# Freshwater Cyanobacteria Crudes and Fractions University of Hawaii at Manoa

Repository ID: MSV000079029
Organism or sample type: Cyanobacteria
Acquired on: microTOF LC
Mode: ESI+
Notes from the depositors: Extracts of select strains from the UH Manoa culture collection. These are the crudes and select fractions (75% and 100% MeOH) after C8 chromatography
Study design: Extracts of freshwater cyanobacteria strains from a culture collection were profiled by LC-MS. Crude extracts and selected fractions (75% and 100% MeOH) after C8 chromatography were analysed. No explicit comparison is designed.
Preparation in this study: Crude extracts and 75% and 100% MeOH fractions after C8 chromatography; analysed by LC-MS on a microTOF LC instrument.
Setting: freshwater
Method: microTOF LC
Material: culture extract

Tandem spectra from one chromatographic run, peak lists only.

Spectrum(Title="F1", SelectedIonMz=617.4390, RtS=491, mz=[291.1928,292.1995,302.1931,331.9554,347.2192,349.2338,351.9641,455.9969,476.0057,517.3487,519.4188,525.2955,540.0120,553.1061,558.0038,615.4754,615.7090,617.4398], h=[63,12,6,12,41,10,9,6,7,6,6,6,25,6,7,6,8,999])

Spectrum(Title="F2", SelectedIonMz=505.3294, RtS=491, mz=[260.1817,338.1754,375.1875,377.1681,392.1949,393.2038,394.2086,403.2241,405.2242,430.2447,433.2311,434.2244,448.2593,449.2640,450.2738,502.3471,503.3444,505.3269], h=[32,36,30,98,84,333,55,40,41,36,83,43,999,482,192,202,55,291])

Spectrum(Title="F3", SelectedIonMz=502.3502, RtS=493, mz=[210.9673,224.0239,257.1573,278.0507,285.2180,289.1176,309.0240,392.8593,393.2005,420.7942,422.3779,442.2979,448.2594,449.2605,481.1627,483.3465,499.3184,502.3500], h=[46,70,48,46,62,53,57,55,70,71,48,49,317,68,57,68,53,999])

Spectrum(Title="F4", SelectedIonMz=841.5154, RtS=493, mz=[486.3536,539.3108,540.3480,613.4861,614.4653,615.4958,616.5085,617.4878,619.5264,669.4123,681.4268,757.1987,791.5156,792.5258,837.5699,838.5656,839.5436,841.5253], h=[656,205,124,439,133,442,199,196,176,144,127,127,205,219,999,661,419,404])

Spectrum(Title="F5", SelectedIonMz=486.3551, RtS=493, mz=[192.0777,241.1111,249.1551,259.1955,297.1611,307.1555,315.1614,322.1252,348.2030,359.2324,382.2306,441.2930,442.3123,465.2581,469.2541,483.3686,484.3280,486.3533], h=[108,100,116,87,91,91,124,145,112,133,104,91,216,120,91,91,91,999])

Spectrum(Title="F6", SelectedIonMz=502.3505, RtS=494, mz=[215.0609,223.2041,245.1266,299.6939,300.8869,303.1357,339.1863,352.7019,359.2445,405.2106,415.2812,448.2515,449.7155,459.3372,482.3300,485.3600,500.3794,502.3476], h=[37,48,33,44,37,36,33,44,37,35,32,61,33,37,59,41,82,999])

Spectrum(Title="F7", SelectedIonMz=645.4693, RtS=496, mz=[251.2423,269.2459,294.2125,337.0881,338.1774,375.2531,508.9591,509.2825,520.3253,593.5009,599.3231,605.3932,607.6696,641.4564,642.4546,643.0547,643.4483,645.4697], h=[20,18,17,16,15,46,16,16,17,15,16,15,16,31,24,25,85,999])

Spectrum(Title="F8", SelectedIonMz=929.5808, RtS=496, mz=[251.2019,296.1071,312.2675,313.2631,314.2710,347.0914,490.2379,495.3822,497.3162,659.3688,660.3719,673.3399,674.3428,767.5268,819.4711,925.5680,927.5648,929.5811], h=[37,35,31,31,44,49,35,33,61,95,70,140,44,66,33,32,80,999])

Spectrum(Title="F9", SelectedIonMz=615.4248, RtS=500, mz=[261.1844,263.2741,265.7533,276.1407,291.1899,292.2023,305.1712,309.2842,310.2853,322.1252,331.2501,347.2223,348.2270,363.2364,462.8962,559.0135,613.4087,615.4223], h=[11,10,11,10,41,12,17,36,16,10,12,27,25,11,11,10,28,999])

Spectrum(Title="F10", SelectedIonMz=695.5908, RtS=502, mz=[184.1126,196.1146,208.1189,222.1252,223.1334,236.1391,278.1900,279.1916,385.2413,386.2370,389.2969,418.4048,419.4115,523.4807,634.9817,690.0331,693.4614,695.5898], h=[45,61,81,62,138,69,565,62,67,41,41,871,256,65,45,47,41,999])

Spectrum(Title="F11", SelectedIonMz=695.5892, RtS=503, mz=[172.1113,183.0998,184.1102,211.1340,222.1233,223.1401,278.1920,279.1923,418.4038,419.4066,490.0545,595.6614,600.3378,641.2617,692.5052,693.4274,693.6729,695.5886], h=[52,40,40,45,80,42,456,79,730,229,48,45,41,42,42,39,39,999])

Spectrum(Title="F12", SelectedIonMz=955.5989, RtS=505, mz=[347.1096,455.2765,511.2860,521.4192,533.4205,559.2361,657.3584,673.3428,678.3284,685.3710,686.3698,793.5338,794.5284,857.4368,951.6138,952.5770,953.5734,955.5955], h=[31,33,39,30,33,35,27,176,27,57,29,27,27,29,29,48,79,999])

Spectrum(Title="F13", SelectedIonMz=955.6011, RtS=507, mz=[347.0977,500.3253,511.2915,559.2328,591.2585,657.3462,658.3618,659.3678,660.3674,661.3563,673.3324,685.3758,793.5471,794.5349,951.5860,952.5447,953.5778,955.5999], h=[37,38,40,36,36,48,35,78,41,35,70,35,58,38,41,35,286,999])

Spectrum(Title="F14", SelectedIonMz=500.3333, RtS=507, mz=[191.0014,227.1932,228.0395,245.0268,285.1427,289.1610,326.1304,391.1807,407.2193,420.8025,449.2560,455.3158,456.3111,456.9768,474.2106,484.2999,485.3526,500.3316], h=[30,29,49,26,54,26,26,28,29,34,44,48,29,44,45,30,52,999])

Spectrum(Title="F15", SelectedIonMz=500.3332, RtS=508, mz=[241.1111,292.1209,315.1614,316.6683,322.8578,371.1948,405.0492,407.2157,412.2082,414.2686,456.3445,463.2747,469.3508,471.3692,482.4220,485.3314,498.3776,500.3343], h=[34,30,27,42,22,35,22,67,23,32,27,28,28,22,22,24,34,999])

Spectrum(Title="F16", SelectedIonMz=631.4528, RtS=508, mz=[99.0396,223.1280,233.2283,254.0692,254.7403,291.1960,321.3020,326.1765,361.2333,362.2617,370.3356,419.2266,592.3832,611.4217,629.4304,629.7240,629.8359,631.4556], h=[33,37,34,38,46,51,35,35,42,34,35,38,36,37,49,35,45,999])

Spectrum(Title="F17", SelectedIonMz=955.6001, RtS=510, mz=[345.1291,365.1048,455.2844,497.2968,591.2640,592.2563,657.3530,659.3530,660.3842,671.3277,685.3668,699.3666,700.3528,767.4772,791.5454,793.5303,953.5861,955.5969], h=[34,37,42,51,38,39,44,118,46,38,50,90,83,40,35,46,868,999])

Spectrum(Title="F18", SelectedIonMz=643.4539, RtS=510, mz=[277.2222,291.1896,292.1932,317.2099,318.2178,347.0858,347.2204,373.2341,393.7316,396.6589,423.2824,581.7725,631.4207,640.0839,640.4075,641.4385,641.8986,643.4521], h=[19,49,33,79,19,23,21,57,20,24,21,22,19,23,57,999,19,743])

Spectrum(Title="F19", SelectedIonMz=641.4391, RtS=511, mz=[261.1388,279.1999,292.2071,300.1465,311.2581,317.2163,329.1709,373.2365,374.2396,437.7916,526.8452,557.3268,620.4009,638.3755,638.7165,639.4180,639.7452,641.4390], h=[16,17,30,15,16,30,17,40,20,22,20,19,24,16,16,55,16,999])

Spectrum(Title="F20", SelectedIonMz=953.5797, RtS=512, mz=[405.1461,523.3378,591.2654,592.2594,657.3516,658.3527,659.3578,661.3523,671.3273,685.3724,699.3727,791.5262,793.5381,881.4922,883.5243,949.5902,951.6359,953.5852], h=[42,29,63,47,40,34,49,41,60,34,37,31,29,49,30,34,29,999])

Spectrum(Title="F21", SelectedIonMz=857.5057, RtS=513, mz=[313.2779,319.2203,353.2695,393.2641,565.2402,579.2789,603.2991,615.4958,616.4982,619.2748,629.4774,631.4891,632.4927,633.4893,841.5103,842.5032,855.5634,857.5042], h=[68,223,92,71,79,79,92,777,241,98,186,999,557,163,339,105,122,335])

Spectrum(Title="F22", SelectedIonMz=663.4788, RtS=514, mz=[351.2013,377.1926,393.2624,405.2312,449.2856,475.3027,503.3600,533.3458,540.0070,561.3757,562.3765,575.4004,622.0293,645.4716,659.4561,660.4492,661.4642,663.4750], h=[131,194,128,134,168,122,165,262,122,322,176,122,228,399,128,256,999,922])

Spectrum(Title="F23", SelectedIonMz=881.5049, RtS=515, mz=[270.9886,313.2760,329.0349,341.2086,343.2200,375.2587,383.2158,464.3691,583.2544,584.2510,585.2578,623.2408,625.2681,763.4385,877.5249,878.4848,879.4896,881.5065], h=[73,74,83,66,45,57,44,68,775,244,97,142,75,45,58,99,941,999])

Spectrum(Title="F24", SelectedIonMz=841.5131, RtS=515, mz=[452.2876,469.2679,587.4539,588.3408,592.4897,593.4955,613.4836,615.4910,616.4965,619.5099,663.5508,822.0095,823.5271,838.5694,838.8991,839.0709,839.5411,839.8657], h=[199,307,218,250,230,199,980,999,340,307,224,205,205,263,243,403,929,307])

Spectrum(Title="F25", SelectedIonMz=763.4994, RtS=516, mz=[184.0739,276.1777,289.1678,291.1882,313.2799,329.2140,344.2375,372.2545,390.3606,495.2903,496.3026,500.3924,509.2732,510.2648,591.4998,760.6066,761.5035,763.4987], h=[44,74,41,40,29,23,31,30,23,122,46,26,44,26,62,44,33,999])

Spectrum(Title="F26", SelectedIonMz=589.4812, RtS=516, mz=[261.2224,265.0783,311.2432,319.2030,324.3256,347.2165,367.2751,403.1857,459.3400,464.4335,477.3780,497.4351,562.8634,571.4601,585.4308,586.4289,587.4256,589.4739], h=[116,91,76,76,83,78,76,83,89,106,154,185,96,218,134,154,364,999])

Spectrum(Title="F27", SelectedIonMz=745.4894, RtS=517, mz=[184.1136,194.9997,263.2377,311.2554,551.5012,552.5074,561.4421,562.4588,569.4532,570.4513,571.4635,573.4969,575.4988,576.5016,742.4653,743.5006,743.8743,745.4878], h=[51,41,70,86,41,42,74,61,297,72,71,45,517,129,84,84,42,999])

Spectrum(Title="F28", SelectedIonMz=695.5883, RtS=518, mz=[182.0912,184.1096,194.0941,196.1044,207.1051,208.1119,210.1277,222.1268,223.1307,278.1913,279.1949,418.4042,419.4090,420.4041,616.1372,691.9510,693.7935,695.5892], h=[55,74,24,22,77,24,26,58,63,470,107,788,226,37,23,29,24,999])

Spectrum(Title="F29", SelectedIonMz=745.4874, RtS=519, mz=[228.0972,311.2605,325.2455,326.2364,561.4488,562.4601,566.9541,569.4548,570.4581,573.4805,575.4993,576.5106,577.5001,610.4266,741.5142,741.8344,742.4968,745.4860], h=[38,77,53,38,51,88,47,276,121,50,398,132,46,40,42,42,38,999])

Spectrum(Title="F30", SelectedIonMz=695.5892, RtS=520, mz=[183.1030,184.1068,207.1034,208.1186,222.1276,223.1376,224.1396,236.1434,278.1911,279.1909,418.4050,419.4057,420.4007,692.4489,693.1299,693.4707,693.8195,695.5881], h=[26,28,27,19,61,58,53,31,369,39,593,228,23,20,25,22,24,999])

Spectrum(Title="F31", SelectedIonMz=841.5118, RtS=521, mz=[323.2015,340.1988,371.3053,394.1949,497.3023,594.5013,611.3995,613.4767,614.4728,615.4915,617.4775,716.7777,795.6608,823.5735,837.5666,838.5605,839.2394,839.5180], h=[386,604,386,623,416,465,346,989,475,831,683,366,376,346,396,564,900,999])

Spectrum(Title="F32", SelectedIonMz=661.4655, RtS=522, mz=[312.1922,347.2234,404.2193,419.2377,447.2632,489.3165,531.3290,532.3319,533.3442,559.3605,560.3650,561.3764,583.8808,643.4504,644.4597,658.4443,659.4667,661.4662], h=[51,43,46,84,52,73,999,117,55,554,157,53,55,93,74,48,131,508])

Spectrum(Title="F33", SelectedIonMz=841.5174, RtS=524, mz=[313.2744,378.1660,394.1957,397.1923,446.4424,449.3101,498.3049,592.5038,613.4747,615.4925,616.4968,617.4769,619.5314,837.5349,838.5364,839.2050,839.5143,841.5174], h=[447,379,696,356,386,371,469,507,734,991,757,545,545,492,674,386,999,711])

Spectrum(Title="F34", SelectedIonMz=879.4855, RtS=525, mz=[329.0312,333.2137,341.2071,507.3641,583.2512,584.2590,585.2618,615.4940,616.5005,623.2512,624.2466,625.2492,718.3828,839.2234,841.5096,875.4820,877.4811,879.4903], h=[77,40,57,42,552,146,83,53,48,39,50,88,40,39,39,40,181,999])

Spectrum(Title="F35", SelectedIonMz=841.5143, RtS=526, mz=[313.2657,314.2990,340.2031,341.2025,381.2542,394.1935,446.4499,468.1638,601.2686,613.4840,614.4810,615.4894,616.5002,617.4821,837.5680,838.5739,839.5421,841.5240], h=[262,390,877,384,244,463,396,262,256,493,439,652,713,390,341,512,999,512])

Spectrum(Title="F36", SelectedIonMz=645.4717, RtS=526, mz=[262.1468,291.1923,292.1960,318.2129,319.2257,320.2330,347.2152,348.2345,349.2464,375.2522,376.2491,534.3063,586.4071,603.5596,625.3805,642.4528,643.4543,645.4684], h=[10,69,17,9,51,12,43,11,17,48,10,11,13,9,9,19,688,999])

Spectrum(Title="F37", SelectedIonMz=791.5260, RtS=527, mz=[184.0679,198.9754,236.1482,243.0825,291.2022,313.2704,495.2870,496.2984,509.2750,510.2848,511.2909,521.3071,617.5462,696.5345,757.6096,758.5887,789.5159,791.5245], h=[47,30,34,44,43,70,151,41,76,40,31,70,30,34,36,32,999,662])

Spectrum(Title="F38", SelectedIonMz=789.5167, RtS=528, mz=[184.0727,313.2756,317.2089,413.2660,467.3757,489.3378,495.2959,496.2854,509.2693,521.3074,535.2884,536.2952,613.4794,615.5107,616.4902,785.5391,786.5139,789.5148], h=[40,27,33,24,22,29,82,33,34,42,29,18,20,21,23,23,32,999])

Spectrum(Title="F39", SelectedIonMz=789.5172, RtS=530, mz=[184.0756,313.2718,314.1847,317.2041,374.1944,490.2520,495.2920,497.3206,509.2734,510.2735,519.8310,521.2958,535.2908,613.4940,785.5042,786.5714,787.5361,789.5161], h=[66,72,44,57,46,48,161,48,75,54,42,47,49,64,66,68,59,999])

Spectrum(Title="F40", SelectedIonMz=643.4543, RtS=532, mz=[230.1138,246.1256,291.1892,292.1907,293.1920,319.2256,320.2208,325.2331,347.2218,348.2214,363.1005,375.2505,376.2692,475.2801,543.7612,595.8948,641.4327,643.4536], h=[8,7,47,12,7,58,20,11,38,17,8,27,9,9,7,8,17,999])

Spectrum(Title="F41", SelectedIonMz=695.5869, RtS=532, mz=[182.0929,184.1099,196.1103,207.1012,208.1091,210.1228,222.1279,223.1342,236.1384,263.1654,278.1909,279.1940,305.1683,418.4036,419.4058,420.4071,693.4763,695.5878], h=[24,70,40,19,28,39,82,50,21,21,439,83,17,722,261,19,19,999])

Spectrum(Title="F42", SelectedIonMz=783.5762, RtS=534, mz=[287.1375,301.1371,391.2764,392.2903,393.2971,394.3032,395.2987,413.2673,414.2716,415.2718,597.4830,613.4644,770.5000,779.5324,780.5308,780.8151,781.1880,781.5148], h=[36,68,279,53,999,337,72,977,283,41,36,51,36,47,58,34,32,84])

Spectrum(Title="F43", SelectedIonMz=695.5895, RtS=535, mz=[182.0969,184.1126,194.0942,196.1114,207.1037,208.1111,209.1202,222.1278,223.1352,236.1436,263.1687,278.1911,279.1931,418.4039,419.4061,420.4084,692.4863,695.5887], h=[61,89,34,31,21,46,25,70,39,46,29,351,66,965,214,30,27,999])

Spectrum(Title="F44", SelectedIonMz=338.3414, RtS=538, mz=[143.1687,212.2377,223.1946,226.2142,248.2403,268.2636,279.2812,280.2980,282.2759,287.1483,294.3109,296.2827,303.3059,317.1563,321.3205,322.3197,335.1364,338.3372], h=[261,118,118,149,124,143,155,130,149,161,112,254,515,130,348,136,155,999])

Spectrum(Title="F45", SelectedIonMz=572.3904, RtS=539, mz=[205.1472,242.0920,278.1464,283.1655,290.1157,294.1141,301.1302,330.1257,401.2552,411.6907,442.7940,460.2639,461.2972,512.3735,535.2919,569.4565,570.4823,572.3951], h=[105,109,132,120,120,101,101,105,109,120,105,307,105,233,97,113,113,999])

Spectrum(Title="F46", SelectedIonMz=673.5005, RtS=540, mz=[197.0748,240.1519,291.1046,319.2243,321.2275,351.2906,375.2537,470.7743,496.3825,590.4919,629.4730,630.4838,647.7349,669.4410,670.4540,670.8391,671.4834,673.4994], h=[15,15,17,115,24,16,62,22,15,16,80,17,25,28,32,18,47,999])

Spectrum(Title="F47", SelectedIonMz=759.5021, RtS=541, mz=[220.1093,276.1753,277.1821,289.1754,329.2126,342.2197,344.2432,345.2598,369.2322,371.2511,390.3681,391.3856,418.4122,583.4689,584.4675,749.4481,757.5392,759.4994], h=[129,265,60,70,58,43,77,45,63,127,123,42,89,320,103,42,82,999])

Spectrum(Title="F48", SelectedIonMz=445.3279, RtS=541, mz=[221.1234,222.1293,261.1697,265.1613,312.1584,339.2400,356.0859,360.0907,385.2275,401.2808,413.4127,419.1091,432.1944,442.2417,442.3419,443.2838,443.3307,445.3270], h=[9,12,16,8,9,15,10,13,9,23,17,11,13,10,10,17,19,999])

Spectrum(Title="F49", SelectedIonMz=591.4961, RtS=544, mz=[282.2009,298.2664,313.2852,325.2855,337.2729,371.0843,429.4027,447.3395,475.3746,499.4466,517.4626,518.4626,571.4156,573.4861,574.5015,588.4671,589.4725,591.4985], h=[177,247,233,187,280,210,205,168,168,490,271,327,177,999,448,177,308,980])

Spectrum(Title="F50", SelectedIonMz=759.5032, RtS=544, mz=[220.1144,221.1154,276.1734,277.1809,286.1554,289.1720,303.1895,314.1893,342.2233,344.2385,369.2346,370.2357,371.2505,418.4088,583.4647,584.4753,757.5575,759.5071], h=[202,127,591,135,132,404,192,120,122,142,486,127,279,322,321,137,159,999])

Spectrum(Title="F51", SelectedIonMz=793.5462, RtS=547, mz=[243.0851,311.2619,319.2255,495.2913,496.2995,497.3119,511.2870,512.2881,514.3999,523.3237,524.3117,537.3091,540.3195,789.5068,790.5046,791.5269,791.7814,793.5435], h=[31,20,42,172,53,25,86,21,18,49,13,38,15,14,27,862,14,999])

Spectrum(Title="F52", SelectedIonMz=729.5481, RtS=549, mz=[182.0957,184.1071,196.1064,234.1248,248.1423,276.1748,277.1753,278.1956,312.1514,313.1575,314.1527,418.4026,419.4133,451.1291,496.4701,693.5657,727.5643,729.5477], h=[84,61,68,118,61,373,103,70,419,209,130,379,97,64,79,242,209,999])

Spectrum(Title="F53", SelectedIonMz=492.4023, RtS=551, mz=[226.2195,242.2090,243.2240,251.1716,270.2405,271.2404,278.1889,280.1380,298.2722,326.3061,352.7138,424.1674,443.3407,444.3648,455.3498,489.3597,490.4496,492.4023], h=[42,49,50,26,999,189,25,29,161,107,28,59,28,31,29,33,29,584])

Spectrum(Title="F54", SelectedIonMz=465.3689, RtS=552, mz=[149.0242,221.1139,259.2160,270.2405,284.1103,291.2351,316.9746,317.1903,377.1999,394.1238,407.2920,421.7755,427.2859,449.3371,462.3803,462.9922,463.3445,465.3687], h=[38,29,29,42,28,23,28,44,28,25,48,47,36,35,63,25,111,999])

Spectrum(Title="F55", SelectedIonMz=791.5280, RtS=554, mz=[198.9796,236.1493,239.1158,317.2063,369.2321,418.4005,495.2919,497.3076,498.3081,514.4058,515.4054,523.3256,535.2836,536.2899,537.3006,611.4513,695.5126,791.5265], h=[15,11,11,57,12,17,20,154,40,29,19,21,44,34,32,12,13,999])

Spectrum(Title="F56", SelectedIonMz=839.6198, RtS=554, mz=[282.1283,298.1613,310.1579,325.1854,340.2053,341.2034,344.2004,358.2154,359.2201,379.1697,380.1797,381.1595,394.1931,395.1958,396.1937,397.1903,446.4363,447.4392], h=[54,52,79,141,402,122,203,96,58,266,61,56,592,142,190,54,999,309])

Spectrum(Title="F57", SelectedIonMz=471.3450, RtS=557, mz=[192.0953,216.1186,233.1407,292.1714,324.1190,343.2806,357.3139,391.2059,395.2762,399.2403,401.3057,408.1673,416.4381,423.2299,431.2408,468.3853,469.3823,471.3407], h=[157,103,132,132,122,118,108,118,113,108,103,147,122,118,113,343,245,999])

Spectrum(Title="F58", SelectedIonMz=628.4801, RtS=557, mz=[225.0747,281.1418,292.2150,297.2160,308.2066,317.1590,337.9313,392.2026,410.2692,461.3751,487.3629,498.3586,506.4312,542.3796,583.4415,625.4311,626.4004,626.6564], h=[724,521,463,463,362,362,507,405,391,391,391,376,449,507,434,969,999,391])

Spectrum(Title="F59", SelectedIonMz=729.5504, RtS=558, mz=[182.0932,222.1266,234.1270,235.1343,247.1376,261.1522,276.1745,277.1783,312.1522,313.1549,314.1468,418.4019,419.4083,457.4332,693.5697,694.5767,727.5734,729.5483], h=[71,42,71,34,36,49,405,73,449,102,139,428,107,33,144,71,38,999])

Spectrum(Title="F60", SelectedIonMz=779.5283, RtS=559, mz=[236.1481,276.1378,313.2717,342.2155,344.2254,345.2091,360.2319,361.2354,362.2401,418.4048,419.4039,497.3064,498.3086,514.3983,523.2868,777.5310,777.7192,779.5270], h=[29,38,31,40,35,74,305,54,33,234,107,120,61,29,38,53,44,999])

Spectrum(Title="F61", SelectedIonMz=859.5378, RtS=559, mz=[319.2209,394.2006,412.2058,413.2110,414.1931,441.2961,503.2427,504.2485,505.2388,565.2411,615.5068,631.4918,632.4946,791.5133,841.5080,842.5157,857.5073,859.5368], h=[104,125,416,206,139,109,999,232,70,78,127,361,199,101,85,70,102,675])

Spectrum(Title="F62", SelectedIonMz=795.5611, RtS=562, mz=[289.1501,337.2823,380.2482,418.4038,419.4033,497.3044,498.3077,514.4117,539.3213,540.3250,695.5293,696.5269,777.6372,778.6212,791.5370,792.6060,793.5507,795.5599], h=[14,17,22,30,22,185,32,26,58,20,15,17,16,19,31,40,92,999])

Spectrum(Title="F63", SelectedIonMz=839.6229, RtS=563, mz=[298.1584,325.1843,326.1888,340.2044,341.2083,344.1989,358.2210,364.1514,379.1697,380.1699,381.1668,394.1935,395.1952,396.1923,397.1908,446.4338,447.4375,448.4401], h=[65,196,53,490,101,127,80,31,295,72,133,517,157,166,45,999,278,33])

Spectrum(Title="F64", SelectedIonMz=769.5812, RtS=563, mz=[236.1430,250.1623,276.1725,288.1686,312.1533,324.1529,344.2368,380.2134,381.2174,382.2118,390.3686,391.3781,701.5178,702.5179,733.6047,734.6062,766.6418,769.5817], h=[80,115,133,76,170,125,205,902,220,267,255,115,112,77,152,90,96,999])

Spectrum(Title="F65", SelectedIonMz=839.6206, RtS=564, mz=[298.1603,310.1634,325.1825,340.2048,341.2072,344.2006,358.2163,376.1844,379.1689,380.1739,381.1631,394.1930,395.1927,396.1928,397.1910,446.4345,447.4377,448.4409], h=[119,38,146,415,100,111,138,37,290,91,126,604,215,188,36,999,293,37])

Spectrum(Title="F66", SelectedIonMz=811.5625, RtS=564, mz=[302.1520,344.1991,356.2033,358.2177,392.1767,393.1773,394.1873,418.4025,419.4062,497.3077,681.4191,682.4213,683.4169,793.5504,794.5399,807.6531,809.5944,811.5546], h=[105,156,121,231,242,75,242,496,170,150,999,451,73,75,83,145,73,704])

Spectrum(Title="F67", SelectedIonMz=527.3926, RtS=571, mz=[243.1246,244.1296,261.8913,265.2236,281.1739,299.1644,314.1889,326.1419,336.0473,354.1639,386.2917,396.1639,399.2021,422.1422,481.4564,483.2617,488.3766,512.4019], h=[575,605,938,726,575,938,666,817,877,666,635,877,666,999,605,666,575,635])

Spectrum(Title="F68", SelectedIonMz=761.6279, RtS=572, mz=[260.1439,274.1476,276.1754,277.1772,289.1696,303.1892,313.1838,314.1928,327.1975,329.2105,342.2187,343.2240,344.2354,345.2397,371.2476,390.3708,418.4033,419.4113], h=[170,115,517,111,267,158,130,283,227,782,438,209,624,207,404,197,999,384])

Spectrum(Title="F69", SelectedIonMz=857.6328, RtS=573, mz=[233.1115,264.1373,276.1759,294.1554,296.1632,358.2151,376.2272,377.2268,394.1918,395.1942,396.1915,412.2044,413.2057,414.1989,415.2085,446.4427,447.4370,503.2450], h=[50,68,55,76,78,190,204,176,196,104,67,999,292,354,79,132,93,58])

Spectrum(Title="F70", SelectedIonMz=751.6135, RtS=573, mz=[226.1580,227.1633,228.1661,262.1605,264.1735,276.1766,292.1719,344.2296,362.2509,390.3704,391.3698,482.4442,651.5193,681.5360,733.6167,734.5895,749.5956,751.6142], h=[999,177,36,43,35,30,43,50,42,140,70,40,41,113,33,36,253,319])

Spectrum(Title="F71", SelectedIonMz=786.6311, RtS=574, mz=[226.1597,262.1529,271.1320,274.1489,285.1473,286.1548,300.1724,301.1768,314.1689,327.1870,342.2235,354.2031,369.2318,370.2362,418.4072,419.4026,782.5610,783.5706], h=[29,28,27,32,38,37,33,28,30,27,66,41,999,216,132,44,56,44])

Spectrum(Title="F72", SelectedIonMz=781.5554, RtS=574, mz=[236.1471,242.1524,248.1499,278.1514,292.1731,342.2150,345.2116,360.2333,361.2395,362.2513,369.2267,418.4065,419.4032,634.4980,652.5134,778.6555,779.6456,781.5555], h=[126,92,82,123,109,79,112,513,141,190,345,298,192,133,80,190,744,999])

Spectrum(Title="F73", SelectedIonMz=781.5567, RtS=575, mz=[276.1420,278.1533,294.1894,330.1830,345.2097,355.1977,360.2298,361.2349,362.2507,363.2537,369.2326,390.1612,418.4038,419.4042,652.5217,778.6418,779.6489,781.5582], h=[61,53,50,51,84,55,252,68,148,67,178,46,347,157,71,57,603,999])

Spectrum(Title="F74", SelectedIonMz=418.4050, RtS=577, mz=[94.0664,151.1014,282.3187,292.1496,354.3439,377.1133,415.2292,415.3721,418.4020], h=[245,182,224,147,91,168,140,126,999])
